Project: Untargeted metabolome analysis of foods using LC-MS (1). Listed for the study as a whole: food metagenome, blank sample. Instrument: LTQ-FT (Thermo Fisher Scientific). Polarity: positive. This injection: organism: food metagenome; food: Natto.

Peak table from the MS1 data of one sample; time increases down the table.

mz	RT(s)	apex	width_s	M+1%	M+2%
748.637	1717	1.6e5	78	-	-
339.682	1721	6.8e5	23	32	-
449.688	1721	5.9e5	12	-	-
587.318	1721	3.9e5	16	-	-
832.445	1721	3.9e5	19	74	-
842.497	1721	3.6e5	16	-	-
518.750	1721	2.8e5	58	-	-
614.738	1721	2.3e5	350	-	-
328.708	1725	8.9e5	16	-	-
656.408	1725	4.3e5	16	-	-
304.150	1729	4.3e5	24	-	-
717.327	1729	4.1e5	24	-	-
373.208	1729	2.6e5	36	-	-
509.223	1729	2.4e5	24	-	-
415.733	1729	1.8e5	35	-	-
782.402	1729	1.4e5	28	-	-
429.547	1733	7.0e5	16	-	-
643.815	1733	5.0e5	12	81	-
488.750	1733	2.9e5	16	-	-
519.248	1733	2.6e5	50	-	-
334.159	1733	1.9e5	16	-	-
411.188	1733	1.5e5	58	-	-
266.132	1737	2.7e5	20	-	-
482.190	1737	2.2e5	149	-	-
709.858	1737	2.0e5	35	-	-
297.174	1737	1.8e5	20	-	-
673.314	1737	1.4e5	28	-	-
418.693	1741	1.1e6	16	44	-
359.229	1741	8.3e5	24	-	-
677.362	1741	8.2e5	31	-	-
339.184	1741	6.0e5	27	-	-
431.251	1741	5.8e5	16	-	-
258.660	1741	3.9e5	16	-	-
488.239	1741	3.8e5	20	-	-
516.313	1741	3.1e5	24	-	-
347.192	1741	2.5e5	24	-	-
561.194	1741	2.4e5	58	-	-
345.212	1741	1.6e5	24	-	-
402.716	1745	8.0e5	16	-	-
388.218	1745	4.4e5	16	-	-
